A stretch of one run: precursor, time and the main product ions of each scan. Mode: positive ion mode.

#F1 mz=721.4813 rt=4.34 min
83.0563 = 62
89.0674 = 69
116.0810 = 60
116.1172 = 122
123.0915 = 48
127.0865 = 83
133.0975 = 113
144.1146 = 596
145.1176 = 52
158.1317 = 1000
159.1350 = 100
177.1279 = 43
233.1747 = 46
538.3862 = 112
539.3896 = 43
556.3989 = 81
574.4104 = 79

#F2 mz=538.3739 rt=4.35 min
73.0348 = 105
80.0612 = 120
87.0517 = 109
89.0675 = 802
102.0764 = 285
111.0822 = 55
124.0913 = 242
131.0825 = 60
133.0976 = 1000
134.1013 = 61
144.0900 = 44
146.1071 = 92
155.1135 = 80
175.1116 = 41
177.1279 = 330
221.1578 = 41
535.3353 = 70
535.8366 = 48

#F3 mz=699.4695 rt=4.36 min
83.0571 = 151
87.0510 = 124
89.0676 = 579
102.0634 = 73
111.0527 = 92
113.0695 = 142
123.0912 = 133
127.0865 = 143
130.0978 = 298
131.0811 = 73
133.0979 = 977
134.1014 = 76
144.1147 = 1000
155.0844 = 88
158.1299 = 67
170.1340 = 64
175.1120 = 60
177.1282 = 331
195.1408 = 62
199.1149 = 65
221.1582 = 64
239.1686 = 69
287.1751 = 81
331.2054 = 73
558.3763 = 78
584.3951 = 88
696.4296 = 128
696.9344 = 79

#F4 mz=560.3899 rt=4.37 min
73.0348 = 101
80.0615 = 125
87.0517 = 124
89.0676 = 775
90.0710 = 52
102.0765 = 261
124.0919 = 221
131.0812 = 47
133.0978 = 1000
134.1016 = 75
144.0896 = 46
144.1149 = 186
146.1067 = 79
155.1129 = 113
177.1284 = 345
178.1323 = 42
221.1580 = 55
557.3519 = 65
557.8540 = 55

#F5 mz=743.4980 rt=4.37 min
87.0518 = 137
89.0676 = 561
111.0541 = 65
113.0700 = 80
116.1168 = 61
131.0818 = 63
133.0978 = 1000
134.1013 = 93
137.0718 = 62
155.0845 = 116
158.1317 = 789
175.1127 = 75
177.1283 = 389
199.1148 = 62
221.1592 = 60
239.1715 = 55
243.1441 = 63
283.2015 = 67
287.1761 = 66
311.1103 = 94
327.2320 = 61
331.2063 = 73
375.2363 = 60
481.3055 = 66
525.3363 = 54
740.4664 = 252
740.9641 = 202
741.4647 = 112

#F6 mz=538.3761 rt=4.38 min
73.0355 = 68
80.0614 = 74
87.0515 = 140
89.0677 = 792
90.0719 = 41
95.0577 = 41
102.0769 = 154
111.0537 = 115
124.0921 = 152
131.0822 = 49
133.0977 = 1000
134.1013 = 81
137.0716 = 49
146.1078 = 49
155.0842 = 70
155.1134 = 65
177.1282 = 334
233.0912 = 51
239.1694 = 45
277.1205 = 49
393.2503 = 55
437.2758 = 66
481.3044 = 91
525.3354 = 81

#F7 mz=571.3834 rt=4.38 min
80.0618 = 58
87.0518 = 86
89.0675 = 720
98.1048 = 99
102.0767 = 82
116.0804 = 144
116.1172 = 162
123.0921 = 47
124.0917 = 88
131.0818 = 46
133.0979 = 1000
134.1017 = 75
144.0896 = 359
155.1137 = 48
158.1318 = 962
159.1346 = 71
166.1048 = 204
175.1119 = 42
177.1285 = 601
178.1297 = 55
221.1586 = 167
331.2003 = 43
393.2465 = 46
437.2763 = 66
481.3001 = 44
525.3364 = 48
568.3530 = 63
569.3676 = 70

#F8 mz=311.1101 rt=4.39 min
92.0579 = 192
108.0543 = 390
141.0667 = 44
154.0755 = 102
155.0830 = 64
156.0259 = 367
156.0913 = 1000
157.0945 = 66
173.0749 = 88
218.0432 = 94
245.1264 = 110
311.1098 = 142

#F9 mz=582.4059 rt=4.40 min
73.0354 = 82
80.0620 = 103
87.0521 = 85
89.0678 = 681
102.0767 = 241
124.0919 = 217
131.0820 = 52
133.0982 = 1000
134.1011 = 71
144.0903 = 41
146.1073 = 99
155.1141 = 102
175.1126 = 40
177.1284 = 344
221.1588 = 59
579.3690 = 86
579.8706 = 56

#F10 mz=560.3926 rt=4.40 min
87.0521 = 47
89.0678 = 138
98.1057 = 66
102.0755 = 49
116.0812 = 129
116.1174 = 178
123.0915 = 111
124.0927 = 44
133.0982 = 187
144.1150 = 92
158.1325 = 1000
159.1352 = 75
177.1286 = 51
233.1750 = 68

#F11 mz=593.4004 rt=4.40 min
80.0617 = 46
87.0519 = 91
89.0677 = 620
102.0772 = 72
124.0917 = 93
131.0825 = 53
133.0982 = 1000
134.1017 = 88
144.0903 = 346
146.1069 = 43
155.1135 = 52
158.1324 = 113
166.1054 = 173
177.1286 = 507
178.1328 = 42
188.1206 = 71
221.1590 = 142
569.3636 = 41
589.8679 = 45
590.3717 = 110
591.3725 = 128
591.7043 = 68

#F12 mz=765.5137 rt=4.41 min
83.0568 = 84
87.0519 = 86
89.0679 = 317
113.0699 = 46
116.0816 = 69
116.1180 = 44
131.0830 = 59
133.0979 = 607
134.1016 = 54
155.0847 = 51
158.1323 = 1000
159.1351 = 119
175.1119 = 42
177.1289 = 282
221.1603 = 47
283.2020 = 42
311.1111 = 162
525.3397 = 44
604.3903 = 173
605.3921 = 83
762.4843 = 122
762.9790 = 64
763.4888 = 47

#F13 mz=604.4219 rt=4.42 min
73.0352 = 87
80.0620 = 98
87.0522 = 112
89.0680 = 705
102.0770 = 234
111.0834 = 41
124.0922 = 231
131.0828 = 48
133.0983 = 1000
134.1021 = 61
144.0901 = 68
146.1070 = 90
155.1136 = 94
166.1061 = 40
177.1290 = 370
221.1591 = 62
601.3857 = 100
601.8834 = 45

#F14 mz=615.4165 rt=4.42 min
87.0521 = 68
89.0680 = 698
102.0768 = 70
117.1026 = 41
124.0927 = 71
131.0829 = 65
133.0983 = 1000
134.1020 = 81
144.0903 = 381
144.1145 = 72
155.1149 = 42
166.1058 = 215
177.1285 = 575
178.1322 = 60
188.1202 = 100
221.1590 = 174
331.2038 = 43
611.8866 = 87
612.3853 = 127
612.8871 = 61
613.3945 = 71

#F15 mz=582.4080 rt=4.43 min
73.0351 = 76
80.0621 = 76
87.0525 = 138
89.0682 = 747
90.0713 = 44
102.0767 = 160
113.0701 = 52
124.0919 = 197
131.0816 = 47
133.0983 = 1000
134.1017 = 65
146.1077 = 76
155.0848 = 41
155.1128 = 65
177.1290 = 296
221.1596 = 48
393.2451 = 43
437.2775 = 61
481.3055 = 73
525.3387 = 73
567.3474 = 57
569.3682 = 56

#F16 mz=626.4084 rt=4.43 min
80.0619 = 13
87.0515 = 10
89.0681 = 87
102.0768 = 28
124.0925 = 29
131.0819 = 14
133.0985 = 185
134.1017 = 11
144.0904 = 23
146.1078 = 14
155.1135 = 20
166.1059 = 23
175.1128 = 9
177.1288 = 75
178.1329 = 7
188.1205 = 11
221.1604 = 18
343.2000 = 8
623.0927 = 20
623.4000 = 35
623.9008 = 16
624.4008 = 12
626.4089 = 1000

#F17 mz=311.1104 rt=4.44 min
92.0580 = 147
108.0545 = 323
127.0612 = 46
141.0665 = 45
154.0762 = 101
155.0831 = 67
156.0264 = 341
156.0916 = 1000
157.0942 = 62
173.0742 = 78
218.0450 = 105
245.1262 = 108
311.1112 = 166

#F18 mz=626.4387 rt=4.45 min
73.0361 = 54
80.0624 = 107
87.0524 = 94
89.0682 = 663
102.0772 = 262
124.0923 = 273
131.0828 = 53
133.0989 = 1000
134.1017 = 60
144.0901 = 78
146.1073 = 76
155.1138 = 135
158.1333 = 50
166.1063 = 60
175.1133 = 41
177.1291 = 423
178.1324 = 41
221.1596 = 66
623.0928 = 106
623.4031 = 80
623.9045 = 48

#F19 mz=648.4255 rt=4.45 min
80.0619 = 10
87.0524 = 12
89.0682 = 91
102.0771 = 30
113.0708 = 13
117.1020 = 7
124.0925 = 27
131.0830 = 9
133.0987 = 169
134.1024 = 14
144.0909 = 35
146.1085 = 13
155.1133 = 16
158.1332 = 9
166.1067 = 20
175.1129 = 10
177.1294 = 82
188.1218 = 10
199.1447 = 7
221.1598 = 19
645.4175 = 33
645.9175 = 22
646.4183 = 12
648.4257 = 1000

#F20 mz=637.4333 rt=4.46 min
87.0521 = 75
89.0684 = 609
102.0768 = 70
122.0756 = 45
124.0929 = 52
131.0831 = 66
133.0984 = 1000
134.1020 = 88
144.0911 = 309
166.1059 = 214
175.1138 = 52
177.1292 = 543
178.1335 = 58
188.1211 = 69
221.1605 = 161
569.3690 = 54
613.3990 = 40
633.9021 = 122
634.4039 = 184
634.9005 = 45
635.4049 = 204
635.7427 = 103

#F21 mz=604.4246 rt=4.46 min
80.0623 = 98
87.0517 = 119
89.0680 = 733
102.0772 = 184
111.0543 = 55
123.0918 = 57
124.0925 = 157
131.0839 = 83
133.0987 = 1000
134.1017 = 69
137.0728 = 68
144.0910 = 59
155.0838 = 62
155.1138 = 99
166.1063 = 91
177.1291 = 384
221.1593 = 90
261.1547 = 67
305.1886 = 73
349.2184 = 116
393.2477 = 126
437.2788 = 158
481.3104 = 233
482.3103 = 74
525.3389 = 288
526.3426 = 89
569.3710 = 206
570.3749 = 64

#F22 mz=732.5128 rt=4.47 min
83.0557 = 83
115.0844 = 47
116.0799 = 71
116.1161 = 116
127.0853 = 40
144.1134 = 55
158.1303 = 1000
159.1334 = 99
538.3817 = 40
556.3932 = 40
574.4050 = 149
575.4085 = 50

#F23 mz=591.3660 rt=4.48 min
343.1938 = 1000
344.1968 = 290
466.2718 = 96
467.2784 = 94
591.3660 = 287

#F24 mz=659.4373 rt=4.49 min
87.0510 = 66
89.0666 = 557
90.0700 = 47
102.0754 = 62
113.0686 = 72
123.0898 = 48
124.0900 = 76
130.0957 = 51
133.0964 = 1000
134.1006 = 61
144.0886 = 295
144.1125 = 63
166.1033 = 202
175.1107 = 57
177.1263 = 537
178.1302 = 56
188.1164 = 74
199.1414 = 42
221.1560 = 139
437.2706 = 51
525.3322 = 64
569.3600 = 57
613.3932 = 47
655.9106 = 106
656.4049 = 177
656.9082 = 77
657.4132 = 86

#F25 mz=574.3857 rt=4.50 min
98.1009 = 76
116.0758 = 125
116.1121 = 169
123.0861 = 96
158.1249 = 1000
159.1281 = 101
233.1653 = 71
538.3639 = 47

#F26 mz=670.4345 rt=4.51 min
73.0318 = 51
80.0588 = 86
83.0534 = 87
87.0483 = 133
89.0636 = 586
90.0671 = 47
102.0720 = 223
109.0690 = 44
111.0791 = 41
117.0965 = 57
123.0866 = 102
124.0865 = 263
127.0813 = 193
130.0920 = 257
131.0764 = 78
133.0919 = 1000
134.0959 = 81
144.0838 = 66
146.1006 = 107
155.1057 = 140
166.0968 = 45
175.1041 = 50
177.1208 = 375
221.1476 = 87
233.1629 = 45
381.2455 = 48
667.3963 = 70
667.8963 = 51

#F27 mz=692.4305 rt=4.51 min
87.0478 = 29
89.0635 = 177
102.0719 = 57
123.0863 = 39
124.0867 = 75
127.0806 = 25
130.0923 = 72
131.0766 = 20
133.0920 = 301
134.0953 = 23
144.0835 = 36
144.1082 = 47
146.1004 = 29
155.1070 = 28
156.1096 = 26
158.1248 = 65
166.0975 = 32
175.1046 = 20
177.1202 = 134
221.1487 = 33
233.1653 = 30
289.1937 = 22
307.2048 = 15
495.3392 = 20
689.4127 = 26
689.9178 = 18
690.4183 = 15
692.4203 = 1000

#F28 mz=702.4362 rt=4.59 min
83.0482 = 164
89.0591 = 109
102.0533 = 52
102.0900 = 66
113.0583 = 57
115.0740 = 60
116.1053 = 58
123.0791 = 266
127.0739 = 227
130.0850 = 326
133.0847 = 123
144.1004 = 1000
145.1030 = 94
158.1160 = 504
159.1177 = 53
193.1211 = 45
233.1515 = 161
288.1784 = 58
289.1785 = 122
307.1886 = 98
325.1981 = 60
365.2273 = 49
508.3239 = 94
526.3303 = 48
544.3417 = 50

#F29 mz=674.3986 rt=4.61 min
88.0734 = 55
101.0577 = 75
113.0572 = 59
123.0778 = 506
127.0725 = 179
130.0835 = 1000
131.0865 = 73
137.0935 = 91
144.0989 = 52
145.0831 = 137
148.0940 = 92
153.0877 = 55
156.0989 = 151
177.1232 = 62
193.1189 = 98
233.1494 = 289
244.1501 = 113
274.1592 = 73
289.1744 = 343
290.1779 = 68
307.1855 = 207
365.2261 = 267
366.2295 = 62
380.2366 = 70
494.3019 = 363
495.3063 = 117
512.3122 = 94
530.3226 = 78

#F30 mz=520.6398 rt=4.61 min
73.0268 = 239
80.0527 = 172
87.0426 = 158
89.0579 = 696
90.0610 = 70
102.0654 = 340
103.0372 = 82
111.0704 = 60
115.0728 = 56
124.0781 = 287
131.0666 = 92
133.0831 = 1000
134.0851 = 44
144.0743 = 41
146.0907 = 97
155.0963 = 70
177.1094 = 307
221.1332 = 70

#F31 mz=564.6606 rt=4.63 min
73.0265 = 156
80.0522 = 140
87.0415 = 123
89.0573 = 709
102.0647 = 355
111.0694 = 40
124.0771 = 277
131.0667 = 67
133.0823 = 1000
134.0859 = 57
144.0732 = 75
146.0898 = 114
155.0945 = 78
166.0857 = 53
175.0909 = 41
177.1071 = 369
221.1333 = 51

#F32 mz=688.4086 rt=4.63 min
102.0521 = 54
102.0884 = 59
123.0769 = 99
127.0718 = 67
144.0979 = 1000
145.1009 = 80
233.1478 = 124
289.1727 = 40
508.3136 = 136
509.3174 = 44
526.3238 = 61
544.3339 = 56

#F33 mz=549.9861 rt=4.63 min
73.0263 = 187
80.0522 = 188
87.0416 = 141
89.0573 = 818
90.0600 = 48
102.0644 = 354
111.0704 = 45
117.0885 = 44
124.0773 = 346
131.0669 = 77
133.0821 = 1000
134.0863 = 88
144.0733 = 50
146.0898 = 135
155.0943 = 48
166.0846 = 50
177.1073 = 372
221.1326 = 41

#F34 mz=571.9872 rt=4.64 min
73.0264 = 127
80.0519 = 93
87.0414 = 153
89.0571 = 722
102.0649 = 221
103.0356 = 91
113.0571 = 62
117.0872 = 56
124.0770 = 264
131.0668 = 71
133.0823 = 1000
134.0853 = 76
144.0728 = 203
146.0899 = 134
155.0950 = 57
158.1131 = 246
166.0851 = 131
177.1072 = 438
188.0978 = 56
221.1322 = 126
349.1738 = 52
393.2010 = 44
437.2272 = 69
481.2490 = 63
525.2703 = 62
569.2957 = 66
569.9628 = 142
570.2981 = 147

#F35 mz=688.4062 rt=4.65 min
102.0518 = 63
102.0880 = 65
123.0765 = 115
127.0713 = 75
144.0974 = 1000
145.1005 = 84
233.1467 = 129
508.3118 = 112
526.3223 = 53
544.3322 = 45

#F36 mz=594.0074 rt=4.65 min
73.0260 = 116
80.0521 = 126
87.0412 = 114
89.0568 = 653
102.0642 = 323
117.0870 = 48
124.0767 = 302
131.0659 = 53
133.0818 = 1000
134.0846 = 51
144.0724 = 89
146.0892 = 120
155.0944 = 102
166.0848 = 69
177.1066 = 396
178.1106 = 43
188.0967 = 42
221.1317 = 70
343.1551 = 123
591.2990 = 45

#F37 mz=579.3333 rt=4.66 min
73.0263 = 143
80.0518 = 151
87.0414 = 120
89.0569 = 714
102.0642 = 323
117.0877 = 45
124.0765 = 316
131.0660 = 65
133.0817 = 1000
134.0848 = 56
144.0719 = 68
146.0890 = 127
155.0946 = 91
177.1067 = 371
221.1328 = 55
325.1922 = 43

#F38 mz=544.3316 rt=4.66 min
84.0774 = 51
87.0412 = 53
102.0516 = 147
102.0883 = 93
123.0765 = 176
133.0815 = 47
144.0974 = 1000
145.1010 = 73
233.1467 = 104

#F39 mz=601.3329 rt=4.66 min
73.0262 = 88
80.0519 = 78
87.0409 = 132
89.0567 = 627
102.0643 = 205
103.0357 = 67
124.0768 = 262
131.0659 = 51
133.0816 = 1000
134.0848 = 60
144.0726 = 224
146.0885 = 111
155.0944 = 71
166.0844 = 150
168.1021 = 53
177.1066 = 515
178.1105 = 51
188.0976 = 78
210.1102 = 43
221.1321 = 127
393.1981 = 46
437.2122 = 79
455.2118 = 70
481.2476 = 51
525.2703 = 46
569.2965 = 54
599.3069 = 194
599.6458 = 111

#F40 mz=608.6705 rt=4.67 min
73.0244 = 143
80.0503 = 135
87.0395 = 123
89.0550 = 727
102.0621 = 298
111.0672 = 50
117.0841 = 43
124.0740 = 271
131.0630 = 56
133.0790 = 1000
134.0820 = 69
144.0691 = 96
146.0858 = 125
155.0909 = 99
166.0816 = 70
177.1028 = 360
221.1267 = 73

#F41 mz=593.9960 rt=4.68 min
73.0247 = 134
80.0500 = 167
87.0393 = 113
89.0550 = 796
90.0582 = 42
102.0621 = 376
113.0532 = 41
124.0741 = 349
131.0634 = 59
133.0788 = 1000
134.0818 = 54
144.0688 = 54
146.0861 = 144
155.0904 = 82
166.0808 = 51
175.0871 = 47
177.1028 = 384
221.1274 = 88
343.1486 = 312
344.1523 = 62
452.2896 = 64
591.2886 = 104

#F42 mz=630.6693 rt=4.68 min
73.0243 = 97
80.0503 = 69
87.0394 = 96
89.0548 = 649
102.0621 = 202
124.0740 = 199
131.0630 = 73
133.0788 = 1000
134.0821 = 78
144.0697 = 275
146.0859 = 156
155.0905 = 64
166.0814 = 190
168.0977 = 51
175.0870 = 51
177.1030 = 514
178.1063 = 47
188.0934 = 113
221.1273 = 127
393.1902 = 52
437.2115 = 58
481.2379 = 59
525.2620 = 55
569.2874 = 52
613.3098 = 49
628.6465 = 162
628.9809 = 180

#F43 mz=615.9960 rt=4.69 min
73.0248 = 99
80.0504 = 111
87.0393 = 150
89.0548 = 602
102.0622 = 250
103.0332 = 66
117.0847 = 58
124.0738 = 253
131.0635 = 62
133.0789 = 1000
134.0813 = 65
144.0695 = 220
146.0861 = 126
155.0907 = 75
166.0815 = 147
177.1031 = 491
178.1066 = 43
188.0933 = 82
221.1266 = 131
393.1922 = 42
481.2370 = 46
525.2618 = 44
569.2823 = 44
613.3024 = 45
613.9725 = 122
614.3073 = 116

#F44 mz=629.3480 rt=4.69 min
73.0243 = 118
80.0504 = 100
87.0394 = 130
89.0550 = 667
102.0621 = 243
103.0336 = 80
113.0536 = 51
124.0738 = 253
130.0795 = 61
131.0625 = 51
133.0790 = 1000
134.0818 = 85
144.0694 = 278
146.0869 = 115
155.0910 = 91
166.0807 = 161
168.0988 = 50
175.0863 = 46
177.1035 = 542
188.0935 = 66
210.1055 = 66
221.1272 = 156
349.1640 = 48
393.1898 = 50
437.2128 = 66
481.2369 = 62
525.2596 = 47
569.2866 = 47

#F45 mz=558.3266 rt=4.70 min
98.0897 = 71
116.0626 = 150
116.0988 = 159
123.0722 = 99
158.1068 = 1000
159.1099 = 105
233.1376 = 63

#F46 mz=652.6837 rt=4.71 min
73.0233 = 96
80.0489 = 118
87.0382 = 107
89.0535 = 570
102.0603 = 277
117.0831 = 58
124.0720 = 301
131.0615 = 73
133.0767 = 1000
134.0802 = 47
144.0669 = 86
146.0835 = 143
155.0885 = 119
166.0789 = 79
177.1001 = 399
188.0904 = 46
221.1235 = 88

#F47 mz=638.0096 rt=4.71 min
73.0233 = 118
80.0490 = 130
87.0378 = 141
89.0534 = 603
102.0605 = 345
111.0657 = 46
113.0518 = 51
117.0823 = 43
124.0721 = 300
131.0611 = 57
133.0765 = 1000
134.0796 = 62
144.0670 = 75
146.0838 = 138
155.0887 = 117
166.0782 = 55
175.0843 = 42
177.1003 = 400
221.1237 = 74

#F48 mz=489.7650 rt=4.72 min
73.0235 = 385
80.0489 = 230
87.0381 = 221
89.0534 = 967
90.0581 = 43
102.0604 = 434
111.0663 = 50
117.0832 = 44
123.0718 = 81
124.0720 = 360
131.0602 = 65
133.0769 = 1000
134.0802 = 90
144.0681 = 44
146.0833 = 101
155.0894 = 58
159.0920 = 42
161.0525 = 48
174.0605 = 41
177.1000 = 325
178.1019 = 50
196.0727 = 50
221.1246 = 76

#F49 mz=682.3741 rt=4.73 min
73.0239 = 73
80.0499 = 102
87.0389 = 113
89.0545 = 545
102.0615 = 242
117.0843 = 58
124.0734 = 273
130.0786 = 67
131.0621 = 55
133.0782 = 1000
134.0813 = 45
144.0691 = 108
146.0851 = 145
155.0897 = 130
166.0806 = 106
168.0968 = 46
175.0863 = 46
177.1017 = 443
188.0929 = 58
221.1256 = 86

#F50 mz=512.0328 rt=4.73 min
73.0243 = 297
80.0495 = 189
87.0389 = 155
88.0356 = 42
89.0545 = 813
90.0570 = 41
97.0592 = 48
102.0616 = 370
123.0732 = 641
124.0740 = 348
130.0785 = 453
131.0626 = 62
133.0781 = 1000
134.0818 = 47
137.0877 = 80
146.0851 = 105
155.0894 = 54
177.1025 = 340
221.1255 = 58
233.1407 = 187
244.1407 = 75
289.1632 = 48

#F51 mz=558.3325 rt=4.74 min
87.0384 = 47
89.0542 = 94
98.0907 = 84
102.0617 = 46
113.0528 = 53
116.0637 = 160
116.1001 = 176
123.0728 = 91
124.0741 = 42
133.0779 = 150
158.1086 = 1000
159.1114 = 94
177.1022 = 79
233.1414 = 53
555.7745 = 86
556.0258 = 82
556.2758 = 47

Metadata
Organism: Homo sapiens
Instrument: maXis
Material: feces (swab extract)
Method: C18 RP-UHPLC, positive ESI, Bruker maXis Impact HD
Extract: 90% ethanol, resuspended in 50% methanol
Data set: feeding study
Accession: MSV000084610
